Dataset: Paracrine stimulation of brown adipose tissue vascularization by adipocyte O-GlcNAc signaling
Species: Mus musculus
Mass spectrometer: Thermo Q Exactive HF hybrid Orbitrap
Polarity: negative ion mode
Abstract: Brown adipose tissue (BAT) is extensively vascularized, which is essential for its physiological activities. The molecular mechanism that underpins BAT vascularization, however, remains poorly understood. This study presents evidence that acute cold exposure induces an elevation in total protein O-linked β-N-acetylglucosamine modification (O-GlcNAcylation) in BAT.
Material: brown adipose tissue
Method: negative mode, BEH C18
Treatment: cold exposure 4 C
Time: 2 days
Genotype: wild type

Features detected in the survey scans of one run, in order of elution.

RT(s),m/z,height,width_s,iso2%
58,145.0507,2.6e4,20,-
58,398.1315,1.4e4,9,-
59,96.9696,2.2e5,5,-
59,152.0233,1.6e5,7,-
59,108.0204,9.4e4,7,-
59,203.0496,2.9e4,7,-
60,181.0700,2.8e5,3,-
60,278.1242,1.2e5,4,-
60,188.0928,6.4e4,5,-
60,270.0650,1.9e4,4,-
60,165.0670,1.2e4,7,-
61,346.0557,1.2e5,4,-
61,135.0281,3.5e4,3,-
61,190.0721,2.3e4,5,-
61,208.9847,1.7e4,10,-
61,220.0086,1.6e4,9,-
61,115.0037,1.3e4,21,-
61,332.0960,1.2e4,10,-
61,366.1053,1.2e4,5,-
61,133.0144,7.8e4,21,-
61,288.0834,5.7e4,3,-
61,163.0401,3.6e4,5,-
61,126.0925,3.5e4,6,-
61,171.0080,2.0e4,6,-
61,93.0346,1.5e4,6,-
61,159.0300,1.3e4,161,-
61,199.0248,1.2e4,5,-
62,92.0254,1.5e5,5,-
62,424.1358,1.3e5,4,-
62,395.0955,1.3e5,9,-
62,136.0283,1.1e5,5,-
62,236.0036,9.0e4,10,-
62,370.1366,8.7e4,6,-
62,309.0463,4.6e4,5,-
62,423.0296,4.4e4,4,-
62,214.0720,4.3e4,6,-
62,379.1005,2.8e4,4,-
62,165.0404,2.8e4,14,-
62,182.0709,2.5e4,5,-
62,251.9774,2.2e4,12,-
62,399.0962,2.1e4,3,-
62,197.0931,2.0e4,6,-
62,154.0144,1.7e4,4,-
62,143.0714,1.7e4,132,-
62,170.0823,1.6e4,6,-
62,119.0503,1.6e4,5,-
62,383.1220,1.5e4,3,-
62,109.0408,1.5e4,26,-
62,354.0818,1.5e4,4,-
62,338.0870,1.4e4,3,-
62,176.9360,1.4e4,4,-
62,309.1124,1.3e4,20,-
62,152.0232,3.1e5,6,-
62,154.9986,1.9e5,6,-
62,325.1073,3.6e4,12,-
62,325.0205,3.0e4,6,-
62,362.0774,2.4e4,6,-
62,151.5403,2.2e4,5,-
62,333.1202,1.9e4,4,-
62,140.0103,1.4e4,7,-
62,183.0774,1.3e4,4,-
62,217.1193,1.3e4,6,-
62,406.0906,1.3e4,8,-
62,82.9541,1.2e4,14,-
63,150.5146,2.3e4,6,-
63,100.9336,2.3e4,14,-
63,126.0310,1.3e4,20,-
64,325.0413,1.9e5,6,-
64,108.0204,1.7e5,6,-
64,341.0153,1.2e5,7,9
64,283.0681,6.1e4,5,-
64,303.0593,5.9e4,6,-
64,250.9511,4.3e4,6,-
64,223.0757,3.9e4,5,-
64,111.0088,1.9e4,20,-
64,214.0217,1.5e5,7,-
64,280.9838,2.0e4,4,-
64,151.5404,2.0e4,2,-
65,270.9847,1.8e4,5,-
66,220.0648,2.6e4,10,-
66,152.0350,2.2e4,3,-
66,150.0184,2.1e4,5,-
66,396.0987,1.9e4,9,-
66,310.0964,7.1e4,9,-
67,110.0248,7.7e4,5,-
67,204.0877,2.3e4,13,-
67,169.0506,1.5e4,6,-
67,218.0966,1.2e4,2,-
68,174.9561,3.1e5,3,-
68,176.0387,6.6e4,5,-
68,151.0400,3.4e4,5,-
68,197.0316,2.3e4,17,-
68,131.0844,2.2e4,11,-
68,181.0507,2.0e4,6,-
68,145.0507,1.8e4,12,-
68,165.0194,4.3e4,13,-
68,198.0748,3.7e4,12,-
68,192.0336,2.3e4,11,-
68,94.0298,2.2e4,508,-
69,75.0087,2.1e5,5,-
69,103.0401,5.8e4,95,-
69,342.1193,4.1e4,6,-
69,311.0495,2.8e4,6,-
69,242.8054,2.5e4,6,-
69,194.0492,1.8e4,7,-
69,455.1170,1.7e4,7,-
69,220.1074,1.5e4,20,-
69,326.1106,1.3e4,9,-
69,252.0875,1.3e4,8,-
69,243.3170,1.2e4,6,-
69,111.0200,2.1e5,6,-
69,122.0248,1.3e5,15,-
69,200.0565,1.3e5,6,-
69,462.1725,1.1e5,6,-
69,110.0248,1.0e5,4,10
69,368.0768,5.6e4,6,-
69,244.0592,4.3e4,6,-
69,333.0574,4.1e4,6,-
69,152.0354,4.0e4,5,-
69,374.1567,3.8e4,6,-
69,341.0390,3.5e4,6,-
69,140.0354,3.4e4,7,-
69,327.0235,2.7e4,7,-
69,495.1167,1.8e4,4,-
69,280.0360,1.7e4,6,-
69,115.9208,1.5e4,20,-
69,487.1311,1.2e4,4,-
69,278.7232,1.2e4,6,-
70,116.9286,6.9e4,14,-
70,260.0449,4.3e4,12,-
70,76.5158,2.4e4,7,-
70,243.3205,1.6e4,4,-
70,82.0298,1.4e4,6,-
70,269.0584,1.4e4,6,-
71,454.1133,9.1e4,7,-
71,245.0862,1.7e4,7,-
71,307.0549,1.6e4,7,-
71,134.1096,7.7e4,12,-
72,231.1348,4.0e4,8,-
72,246.0170,1.2e4,6,-
73,87.0087,4.2e4,27,-
73,173.0820,2.0e4,9,-
73,166.0510,1.6e4,25,-
73,263.0638,1.2e4,10,-
73,437.2138,1.2e4,12,-
73,218.1096,1.2e4,14,-
73,133.1094,1.2e4,4,-
74,191.0198,9.9e4,20,-
74,126.9052,2.9e5,11,-
74,126.0020,9.2e4,6,5
74,169.9918,5.7e4,6,-
75,101.0244,1.0e5,18,-
75,281.0987,1.0e5,14,-
75,254.0799,2.4e4,9,-
75,244.0995,1.5e4,14,-
76,146.9661,2.2e5,30,-
76,119.9470,2.2e4,33,-
76,130.1886,1.2e4,5,-
78,116.0717,1.3e5,2,-
78,131.0910,9.2e4,4,-
78,175.9595,1.2e4,30,-
80,145.0507,1.6e4,4,-
81,295.0215,1.3e4,12,-
83,116.0717,1.1e5,8,-
83,78.9590,2.4e4,33,-
84,138.0562,1.3e4,24,-
84,112.9857,9.4e4,3,-
85,129.9759,1.2e4,30,-
85,111.0200,3.6e4,21,-
85,164.9273,1.2e4,30,-
87,87.0087,3.2e4,27,-
88,187.1088,1.4e4,19,-
90,116.0717,9.9e4,7,-
91,263.0437,1.5e4,9,-
91,122.0248,1.1e5,10,-
91,159.0107,1.2e4,59,-
92,88.9880,1.5e5,20,-
92,290.0628,1.3e4,9,-
92,273.0725,1.3e4,9,-
93,227.0673,2.8e4,9,-
94,119.0363,2.4e4,10,-
94,99.9258,1.9e4,26,-
94,135.0313,2.4e4,2,-
94,116.0717,1.0e5,3,-
95,88.0404,3.4e4,71,-
96,135.0313,2.3e4,4,-
98,202.1085,9.7e4,25,-
98,293.1432,3.0e4,24,-
100,292.1400,2.4e5,25,-
100,101.0244,1.0e5,10,-
100,105.0193,4.7e4,60,-
100,158.0823,2.6e4,13,-
100,204.0335,1.6e4,8,-
100,145.0507,1.6e4,7,-
100,135.0313,2.8e4,4,-
101,158.9787,7.2e4,19,-
101,476.0928,1.2e4,10,-
103,116.0718,9.6e4,8,-
103,112.9857,8.4e4,3,-
104,205.1272,2.0e4,24,-
104,267.0655,1.2e4,7,-
104,101.0244,1.0e5,10,-
105,133.1063,8.8e4,15,-
105,244.1188,1.3e4,23,-
106,295.1588,4.9e4,24,-
106,358.1546,1.2e4,12,-
106,75.0087,2.8e5,3,-
106,122.0248,1.1e5,13,-
106,355.1357,5.0e4,22,-
106,351.0347,1.3e4,15,-
108,88.9880,1.5e5,18,-
108,365.0503,3.9e4,10,-
108,357.0687,2.5e4,8,-
108,535.1536,8.3e4,6,6
108,303.0500,6.2e4,8,33
108,268.0706,3.9e4,8,-
108,352.0510,3.5e4,14,-
108,557.1369,2.3e4,7,-
109,335.0608,5.4e4,15,-
109,135.0314,5.2e4,9,-
109,619.1084,2.0e4,7,-
109,190.0543,1.6e4,4,-
109,112.9857,7.0e4,6,-
109,325.0320,1.4e4,15,-
110,96.9696,7.2e4,35,-
110,397.0313,4.8e4,15,-
110,145.0507,1.5e4,8,-
111,87.0087,3.1e4,15,-
111,381.0538,1.5e4,13,-
112,146.9661,1.5e5,4,-
112,112.9857,6.9e4,3,-
113,158.9787,7.2e4,4,-
114,116.0717,8.8e4,6,-
114,130.9837,1.6e4,51,-
114,75.0087,3.1e5,4,-
114,190.0544,5.0e4,4,-
115,112.9857,7.6e4,6,-
115,146.9614,4.5e4,66,-
116,122.0248,9.3e4,3,-
116,101.0244,8.7e4,3,-
116,75.0087,3.1e5,4,-
116,146.9661,2.3e5,6,-
116,116.0717,8.4e4,14,-
116,158.9787,7.3e4,11,-
116,190.0544,7.2e4,3,-
116,282.0841,4.7e4,7,-
117,306.9254,2.2e4,57,-
118,145.0507,1.4e4,6,-
118,586.0963,1.4e4,9,-
119,179.0561,1.4e4,3,-
119,208.9364,1.2e4,15,-
119,101.0244,8.9e4,10,-
119,112.9857,7.7e4,2,-
120,131.0714,3.5e4,13,-
121,99.9258,2.6e4,104,-
121,146.9614,5.1e4,11,-
124,126.9051,1.6e5,40,-
124,161.0457,7.7e4,8,-
124,112.9857,8.3e4,7,-
125,304.9138,2.5e4,27,-
126,145.0507,1.4e4,4,-
127,158.9787,6.7e4,26,-
128,145.0507,1.5e4,2,-
128,288.9362,1.4e4,26,-
130,101.0244,8.9e4,3,-
130,116.0718,7.5e4,4,-
130,129.9759,2.6e4,25,-
130,164.9273,1.9e4,29,-
131,75.0087,2.5e5,5,-
131,208.9364,1.3e4,10,-
132,124.0405,5.7e4,13,-
132,146.9614,5.1e4,9,-
132,112.9857,8.6e4,8,-
133,251.0783,3.3e4,6,-
133,179.0561,1.6e4,16,-
135,242.9433,1.7e4,28,-
135,116.0718,8.3e4,5,-
136,112.9857,8.3e4,2,-
136,190.0543,3.2e4,7,-
137,325.1073,2.2e4,5,-
138,330.5749,2.1e4,4,-
138,179.0561,1.5e4,5,-
138,662.1585,3.0e5,4,8
138,700.1064,1.9e4,4,-
139,165.0751,1.0e5,2,-
139,684.1427,3.0e4,4,-
139,145.0507,1.7e4,11,-
139,147.0453,9.3e4,2,-
139,190.0544,5.5e4,4,6
140,172.0986,1.5e5,2,-
140,101.0244,9.7e4,10,-
140,257.0777,1.6e4,4,-
140,293.0543,1.4e4,4,-
141,320.0734,2.9e4,3,-
141,179.0560,1.4e4,11,-
142,164.0671,3.1e4,6,-
142,126.9051,1.1e5,3,-
142,237.0913,7.1e4,15,-
142,164.0684,3.0e4,2,-
143,173.0971,2.0e4,8,-
143,322.0349,1.4e4,5,-
144,96.9696,5.3e4,4,-
144,362.0170,1.9e4,11,-
144,306.0577,1.4e4,12,-
144,164.0582,1.2e4,3,-
144,138.0561,1.2e4,13,-
144,122.0248,1.3e5,21,-
144,124.0405,6.3e4,25,-
144,87.0087,3.8e4,46,-
144,278.0517,2.2e4,11,-
144,389.0882,1.7e4,10,-
145,101.0244,9.8e4,6,-
145,151.0263,3.6e4,12,-
145,134.8948,2.4e4,14,-
145,173.1054,2.2e4,7,69
145,257.0487,1.3e4,8,-
145,295.0327,1.2e4,9,-
145,303.0596,3.5e4,11,-
145,225.0880,1.4e4,9,-
145,188.9864,1.3e4,5,-
146,346.0558,8.8e4,5,-
146,219.0145,3.0e4,5,-
146,115.0037,2.1e4,6,-
147,147.0453,3.1e5,7,-
147,116.0717,9.0e4,13,-
147,241.0891,2.5e4,8,-
147,115.9208,2.5e4,11,-
147,226.0212,2.0e4,13,-
147,258.0791,1.8e4,9,-
147,422.1332,1.7e4,7,-
147,174.0988,1.3e4,8,-
147,171.0953,1.2e4,7,-
147,252.0545,1.9e5,4,4
147,156.0755,1.0e5,8,-
147,294.0293,8.7e4,9,-
147,96.9696,6.1e4,7,-
147,232.0589,5.6e4,8,-
147,191.0197,5.5e4,13,-
147,249.0491,3.6e4,11,-
147,413.1030,1.8e4,7,-
147,311.0196,1.3e4,10,-
148,130.9923,1.2e5,16,-
148,112.9857,8.6e4,12,-
148,170.0824,2.3e4,5,-
148,145.0507,1.6e4,8,-
148,355.1986,1.2e4,5,-
148,309.0048,1.2e4,12,-
149,446.1098,1.8e4,4,-
149,238.0355,1.2e4,7,-
149,383.1142,1.5e5,4,3
150,368.0458,1.2e4,3,-
151,112.9857,9.4e4,2,-
152,122.0248,1.2e5,10,-
153,116.0718,8.1e4,5,-
153,145.0507,1.5e4,9,-
153,179.0561,1.4e4,4,-
155,158.9786,6.9e4,5,-
156,191.9463,5.4e4,27,-
156,357.0890,1.9e5,5,4
156,146.9614,6.1e4,25,-
157,281.1075,7.4e4,14,-
157,263.0969,6.0e4,25,6
157,304.9138,3.1e4,26,-
158,75.0087,1.2e5,6,-
158,220.0647,3.1e4,4,-
158,208.9364,1.4e4,22,-
159,145.0507,1.3e4,4,-
159,188.0929,2.6e4,5,-
159,334.1407,1.6e4,4,-
161,116.0717,8.5e4,8,-
161,164.9273,2.6e4,26,-
161,288.9362,1.6e4,26,-
161,122.0248,1.2e5,8,-
161,129.9759,3.2e4,24,-
161,242.9433,2.6e4,26,-
161,102.9568,1.3e4,24,-
161,225.0879,1.3e4,9,-
162,96.9696,3.8e4,3,-
162,202.1085,2.5e4,11,-
162,146.9614,5.9e4,8,-
162,321.9041,1.2e4,24,-
163,245.0599,3.3e4,6,-
163,241.0829,1.9e5,4,-
163,304.0785,7.1e4,5,-
163,96.9696,4.0e4,8,-
164,287.0882,1.2e5,4,-
164,277.0594,7.3e4,5,34
164,991.2138,6.0e4,3,16
164,1013.1950,1.4e4,3,-
164,158.0823,2.6e4,13,-
164,805.1489,1.4e4,3,-
165,172.9914,1.2e5,2,4
165,187.0976,7.5e4,8,-
165,134.0473,2.2e4,29,-
167,178.0510,4.2e4,10,-
167,182.0460,1.9e5,4,-
167,432.1032,5.0e4,3,7
167,129.0558,4.5e4,13,-
167,312.0757,4.4e4,6,-
167,138.0561,2.3e4,10,-
